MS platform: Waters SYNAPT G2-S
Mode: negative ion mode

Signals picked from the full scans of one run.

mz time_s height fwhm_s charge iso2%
293.1044 438 2.6e6 15 - -
357.1547 438 1.3e6 11 - -
360.1485 438 1.3e6 15 - -
317.1727 438 1.2e6 9 - -
429.2101 438 9.8e5 19 - -
333.1725 438 9.5e5 17 - -
319.0489 440 9.6e6 11 1 7
198.1137 440 4.4e6 11 - -
367.0490 440 1.1e6 9 - -
483.2198 440 7.0e5 11 - -
229.1435 440 5.6e5 19 - -
392.0475 443 2.2e7 29 1 12
417.2394 443 7.1e5 15 - -
201.0226 443 6.2e5 9 - -
236.0058 443 6.2e5 15 - -
305.1606 445 2.1e7 9 1 -
349.2004 445 3.3e6 17 1 -
331.1900 445 2.6e6 9 - -
256.1547 445 1.9e6 9 - -
387.2014 445 1.1e6 10 - -
481.2080 447 5.5e6 6 1 -
200.1296 447 3.0e6 8 - -
413.2142 447 1.3e6 19 1 -
298.1163 447 6.8e5 15 - -
227.1298 447 6.0e5 12 - -
377.0698 449 6.5e7 12 1 8
149.0611 449 1.0e7 12 1 -
489.2116 449 1.0e6 24 - -
367.1397 449 6.5e5 8 - -
229.0178 451 7.3e7 10 1 -
491.2278 451 2.3e7 8 1 7
244.1554 451 6.9e6 6 - -
285.1849 451 1.2e6 8 - -
315.1953 451 1.1e6 12 - -
409.0902 451 1.1e6 10 - -
226.1448 451 8.9e5 6 - -
451.1973 451 7.9e5 8 - -
477.2480 453 4.6e6 6 1 -
222.1139 453 3.5e6 8 1 -
254.1395 453 1.5e6 10 - -
339.0546 455 9.5e6 14 1 8
497.2742 455 7.7e6 6 1 -
505.2073 455 3.3e6 10 1 -
224.1293 455 1.5e6 12 - -
345.1618 455 1.0e6 12 - -
331.1915 457 1.9e7 8 1 -
493.2419 457 2.0e6 9 1 -
198.1138 457 2.0e6 6 - -
243.0331 457 2.0e6 21 1 -
330.1376 457 1.3e6 6 - -
555.1058 457 1.2e6 95 - -
399.1831 457 5.8e5 9 - -
270.1718 457 5.6e5 6 - -
495.2582 459 4.3e6 9 1 -
246.1171 459 1.8e6 9 - -
259.0279 459 1.1e6 15 - -
255.1594 459 9.0e5 7 - -
479.2640 461 7.9e6 7 1 -
369.1549 464 2.7e6 7 - -
193.0355 464 1.1e6 9 - -
469.0827 464 6.8e5 28 - -
233.0945 466 2.1e6 21 1 -
303.1932 466 6.1e5 15 - -
363.0902 468 1.8e7 15 1 8
617.1104 468 5.8e5 12 - -
231.0338 472 5.5e8 23 1 5
749.0278 472 1.3e6 16 1 53
437.0355 472 1.2e6 19 1 27
122.0372 472 7.4e5 23 1 -
223.0067 472 6.3e5 21 - -
151.0765 474 4.5e7 23 1 1
231.1607 474 1.4e7 19 - -
516.9930 474 4.7e6 19 1 32
231.0750 474 4.6e6 25 - -
327.1170 474 9.3e5 17 1 -
524.9947 474 6.9e5 19 - -
485.0546 476 9.3e6 27 1 21
501.0320 476 3.2e6 25 - -
491.2271 480 1.2e6 13 1 -
245.0488 482 3.9e6 23 1 -
330.9559 482 1.7e6 33 1 19
349.2007 482 1.1e6 11 - -
247.0336 482 6.0e5 31 - -
503.0343 485 9.3e5 31 1 -
502.0354 485 7.2e5 31 - -
277.1060 485 6.6e5 19 - -
331.1905 487 1.5e6 9 - -
275.0955 489 3.3e6 27 1 -
277.1091 489 6.8e5 44 - -
151.1794 489 5.5e5 15 - -
553.1003 491 7.8e6 91 1 -
277.0205 493 9.7e6 26 1 11
217.0900 495 2.0e7 46 1 6
624.3148 495 6.2e5 12 1 -
329.1756 495 5.8e5 10 - -
293.1778 499 1.1e6 50 1 9
309.1005 501 3.1e7 25 1 6
228.0482 501 1.9e6 21 - -
308.0045 503 7.8e6 23 1 11
315.2543 503 7.1e5 9 - -
500.2747 503 7.0e5 17 - -
242.0281 506 8.7e5 13 1 -
299.0036 508 8.9e5 23 1 12
229.0526 510 3.7e6 21 1 -
515.0828 520 1.3e6 84 1 -
409.0613 520 6.0e5 80 - -
339.0531 522 5.8e5 7 1 23
325.1828 527 1.6e7 82 1 7
501.0664 529 1.4e6 77 1 12
539.1184 533 8.4e6 63 1 10
449.1459 537 2.2e6 19 1 5
315.2514 537 1.2e6 14 1 -
524.2733 539 2.7e6 8 1 -
407.0621 541 7.7e6 93 1 -
500.2737 541 8.4e5 8 1 -
561.0995 543 8.5e5 76 1 -
265.1462 552 4.5e6 36 1 6
429.0434 554 1.2e6 95 1 10
344.1511 556 3.5e6 26 1 6
221.1530 556 8.8e5 8 - -
550.3458 556 8.7e5 8 1 -
490.3258 556 7.3e5 6 1 -
540.3257 564 2.8e6 9 1 -
480.3055 564 2.6e6 9 1 -
297.2387 566 1.2e6 15 1 -
297.1511 569 6.2e6 44 1 6
436.2794 573 7.4e5 6 1 -
466.3267 575 4.0e6 6 1 -
526.3471 575 3.7e6 8 1 -
250.1432 577 2.6e6 6 - -
462.2955 581 2.5e6 6 1 8
492.3421 583 2.9e6 8 1 -
552.3623 583 2.6e6 8 - -
299.2567 587 1.1e6 19 1 -
301.1561 598 1.5e7 26 1 2
309.1455 598 8.0e5 8 1 -
369.1424 598 5.7e5 26 1 -
508.3368 604 9.7e5 6 - -
568.3571 604 8.8e5 6 1 -
339.1982 619 4.5e6 111 1 7
271.2268 619 6.9e5 8 1 -
281.1201 619 6.8e5 90 - -
116.9277 632 1.2e6 54 - -
379.1560 632 6.8e5 9 1 -
355.1567 657 6.1e6 6 1 7
431.1901 657 3.7e6 6 1 12
383.1872 697 7.3e5 9 1 9
340.8583 846 1.4e6 10 - -
342.8542 846 1.0e6 8 - -
339.2002 848 2.7e6 19 1 8
337.8618 848 6.5e5 6 - -
311.1691 850 9.2e6 21 1 6
174.9563 850 8.8e5 10 - -
325.1844 854 2.4e6 21 1 8
353.2004 854 7.6e5 17 1 10
421.2258 856 1.4e6 19 1 9
429.0454 858 2.3e6 34 1 -
539.1216 860 5.1e6 19 1 11
309.1010 863 6.6e6 13 1 6
501.0689 863 3.5e6 25 1 10
231.0325 863 2.0e6 25 1 6
515.0846 863 1.1e6 23 1 -
327.1075 863 1.1e6 27 1 -
405.0483 863 7.2e5 23 1 -
585.1254 863 7.2e5 27 1 -
407.0641 865 3.2e7 32 1 8
460.9819 867 6.1e5 26 1 -
135.9705 867 5.5e5 11 - -
224.0016 871 2.1e6 19 1 5
197.8074 875 3.4e6 8 - -
195.8103 875 2.7e6 8 - -
199.8042 875 1.5e6 8 - -
160.8415 875 8.8e5 12 - -
162.8384 875 8.1e5 12 - -
205.8390 875 6.3e5 10 - -
207.8360 875 6.3e5 10 - -
168.9887 877 1.4e6 17 1 -
